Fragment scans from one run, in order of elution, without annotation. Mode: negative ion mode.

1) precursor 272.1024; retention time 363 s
mass/charge:
41.0022, 41.9998, 58.0291, 61.9890, 72.9962, 83.0531, 84.0460, 85.0682, 87.0563, 88.0411, 97.0323, 99.0555, 101.0812, 102.0542, 110.0751, 116.0683, 128.0379, 129.1119, 140.0405, 140.9983, 142.0465, 143.0465, 144.0635, 145.0485, 147.0338, 157.8998, 159.0763, 166.0531, 173.1056, 181.0660, 210.1096, 215.1031, 225.9943, 228.0099, 229.1254, 236.0865
int:
285, 333, 333, 285, 285, 999, 285, 285, 285, 666, 333, 285, 285, 285, 285, 285, 666, 666, 285, 285, 285, 285, 285, 333, 285, 285, 285, 285, 285, 285, 285, 285, 285, 285, 285, 285

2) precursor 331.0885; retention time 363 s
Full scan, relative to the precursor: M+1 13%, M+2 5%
mass/charge:
57.9756, 74.0215, 78.9592, 83.0518, 86.0287, 109.0777, 127.0539, 128.0331, 143.0432, 146.0488, 153.0688, 166.1001, 167.0360, 171.0023, 210.0953, 327.0824, 327.2323
int:
999, 43, 43, 65, 43, 43, 43, 288, 272, 43, 43, 43, 43, 87, 65, 65, 43

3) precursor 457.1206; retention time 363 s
mass/charge:
59.0139, 87.9818, 105.9941, 126.9035, 149.0411, 166.0567, 195.0410, 200.0480, 224.0717, 227.1132, 256.0412, 257.1420, 283.1517, 285.2032, 286.0559, 299.1367, 304.0592, 310.1618, 311.1699, 312.0605, 315.0665, 321.0715, 330.1546, 330.9927, 351.1879, 352.0548, 356.1484, 356.8994, 375.1834, 378.8589, 378.9848, 379.2584, 385.2397, 391.2623, 392.1551, 453.2191
int:
158, 158, 473, 158, 315, 158, 158, 315, 315, 158, 999, 135, 135, 135, 135, 135, 135, 135, 135, 135, 135, 135, 135, 135, 135, 135, 135, 135, 158, 135, 135, 135, 158, 135, 135, 158

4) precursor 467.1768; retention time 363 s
mass/charge:
59.0247, 61.9890, 79.9588, 87.0065, 89.0103, 113.0227, 124.0010, 125.0046, 144.0264, 154.0580, 156.0300, 160.0224, 175.0227, 184.9881, 190.0433, 211.0068, 225.0530, 267.0703, 274.9846, 280.0742, 281.1099, 285.0656, 286.0559, 286.9717, 288.0654, 300.9770, 304.1058, 307.1941, 308.1554, 320.0123, 323.0210, 329.0499, 330.1495, 331.1231, 384.9695, 457.2789
int:
500, 500, 428, 500, 428, 500, 999, 500, 500, 500, 500, 500, 500, 500, 500, 999, 999, 428, 428, 999, 428, 500, 428, 500, 428, 428, 428, 428, 428, 428, 428, 428, 428, 428, 500, 999

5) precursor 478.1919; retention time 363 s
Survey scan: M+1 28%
mass/charge:
59.0139, 112.0432, 119.0363, 124.0057, 135.9711, 151.0535, 154.0493, 156.0353, 175.0208, 239.0735, 257.0744, 259.0814, 267.1185, 273.0120, 275.0872, 279.1225, 279.8108, 281.1358, 282.1004, 282.9720, 285.1582, 302.1264, 306.1481, 310.0108, 314.0397, 318.9698, 319.0828, 352.1656, 353.0417, 357.2047, 358.0179, 359.0797, 386.0787, 390.2428, 398.0967, 460.1292
int:
91, 183, 183, 183, 91, 91, 999, 91, 91, 91, 274, 78, 78, 91, 183, 78, 78, 78, 78, 78, 78, 78, 78, 78, 78, 78, 78, 78, 91, 78, 78, 78, 78, 78, 78, 91

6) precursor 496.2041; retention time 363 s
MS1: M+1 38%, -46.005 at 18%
mass/charge:
61.9934, 93.0445, 111.0266, 124.0073, 125.9995, 140.0089, 141.0167, 146.0437, 154.0632, 159.0285, 170.0481, 176.0523, 190.0453, 195.0509, 290.7789, 300.1097, 304.0641, 307.2014, 308.1258, 316.0401, 317.0552, 320.0902, 323.9485, 327.0900, 335.9687, 352.2342, 353.0443, 354.0167, 356.1617, 367.2126, 376.1204, 381.1436, 382.1952, 391.1289, 460.1593, 478.1201
int:
51, 43, 43, 43, 51, 43, 43, 43, 999, 43, 43, 43, 43, 43, 43, 43, 43, 43, 43, 51, 43, 51, 43, 43, 51, 43, 43, 43, 43, 43, 43, 43, 43, 51, 51, 51

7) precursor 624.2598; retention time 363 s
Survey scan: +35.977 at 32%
mass/charge:
111.0473, 115.0019, 120.0150, 126.9066, 130.0541, 152.9958, 158.0482, 161.0498, 171.0593, 175.0264, 178.0231, 179.0615, 187.0620, 192.0070, 234.0698, 282.1051, 312.1300, 385.1101, 401.0688, 403.1287, 408.1298, 423.1881, 449.0165, 458.1809, 460.0146, 460.1955, 466.2294, 481.0869, 490.0143, 500.1861, 503.2047, 506.1976, 520.1280, 561.1580, 564.3651, 606.1476
int:
214, 214, 214, 214, 214, 214, 214, 214, 214, 214, 214, 214, 214, 214, 999, 500, 250, 250, 214, 500, 214, 214, 214, 214, 214, 214, 214, 214, 214, 214, 214, 250, 250, 999, 250, 250

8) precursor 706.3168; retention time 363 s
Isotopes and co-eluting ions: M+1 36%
mass/charge:
154.0545, 155.0451, 169.0581, 197.0559, 257.0901, 276.1440, 306.0818, 316.1551, 364.0552, 459.1108, 459.9513, 460.3704, 464.1138, 467.1857, 487.0977, 499.9535, 501.0161, 501.1797, 510.0020, 531.0626, 538.1851, 542.2843, 550.2261, 551.0373, 555.3375, 556.1657, 563.2339, 601.3170, 604.2393, 605.2070, 614.2708, 624.1285, 624.2373, 624.4726, 647.2466, 688.2661
int:
999, 333, 333, 333, 666, 333, 333, 333, 333, 285, 285, 285, 285, 285, 285, 285, 285, 285, 285, 285, 285, 285, 285, 285, 285, 285, 285, 285, 285, 285, 333, 333, 666, 285, 333, 333

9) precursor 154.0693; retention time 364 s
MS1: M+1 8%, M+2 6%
mass/charge:
42.0026, 65.0158, 66.0316, 67.0300, 72.0114, 79.9551, 80.9180, 81.0470, 85.0034, 93.0485, 93.9740, 109.0469, 110.0264, 118.0387, 137.0334
int:
285, 285, 333, 999, 666, 666, 285, 333, 333, 999, 285, 285, 285, 285, 333

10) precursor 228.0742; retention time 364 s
mass/charge:
57.9756, 68.9967, 74.0300, 78.9605, 95.0492, 96.9673, 99.0541, 99.9302, 100.0749, 109.9365, 112.0120, 123.0764, 126.0185, 128.1047, 141.0167, 143.0415, 146.0828, 151.0500, 152.9976, 167.1432, 181.8573, 184.0547, 192.1316
int:
171, 200, 171, 999, 171, 200, 200, 171, 171, 171, 171, 171, 171, 171, 171, 171, 200, 171, 171, 200, 171, 200, 171

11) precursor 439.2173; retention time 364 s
mass/charge:
72.9902, 79.0179, 87.0052, 96.9770, 98.0622, 100.0454, 114.0499, 123.0623, 126.0595, 135.0273, 139.0726, 142.9692, 145.0181, 160.0598, 170.0536, 171.0851, 182.0109, 227.1132, 267.1162, 271.0998, 281.9518, 282.0815, 296.9847, 300.1098, 310.9791, 313.0195, 320.0777, 323.2130, 324.1282, 324.3863, 325.1385, 338.1902, 341.0130, 357.1012, 393.2078, 421.3054
int:
428, 428, 500, 428, 500, 500, 428, 428, 428, 428, 428, 428, 428, 999, 500, 500, 500, 999, 428, 428, 428, 428, 428, 428, 428, 428, 500, 428, 428, 428, 999, 428, 428, 500, 500, 500

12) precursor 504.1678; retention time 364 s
mass/charge:
61.9890, 72.9926, 80.9635, 86.9907, 116.9268, 122.9828, 125.0046, 133.0181, 133.9891, 150.0379, 156.9970, 166.0187, 178.0193, 216.0419, 250.0392, 255.1179, 268.0541, 279.0004, 288.0655, 312.0406, 329.0984, 333.2234, 344.0821, 346.0974, 354.1013, 362.0550, 366.1739, 378.1181, 384.1097, 398.2706, 414.0993, 416.0834, 417.1820, 441.2839, 444.1343, 460.0599
int:
400, 171, 799, 171, 171, 171, 999, 171, 171, 200, 171, 171, 599, 200, 400, 400, 999, 171, 200, 171, 171, 171, 171, 171, 400, 171, 171, 171, 171, 171, 171, 200, 200, 599, 400, 200

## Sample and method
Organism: Haliotis discus hannai
Instrument: ABI Sciex 5600 TripleTOF
Acclimation: 30 °C for 62 days
Treatment: 31 °C acute heat for 3 hours
Material: hepatopancreas
Method: negative ion mode, HILIC
Sample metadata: heat exposure: group H exposure to 31°C for 3hours; chromatography: HILIC; Acquity UPLC BEH Amide (100 x 2.1mm, 1.7µm)
Dataset: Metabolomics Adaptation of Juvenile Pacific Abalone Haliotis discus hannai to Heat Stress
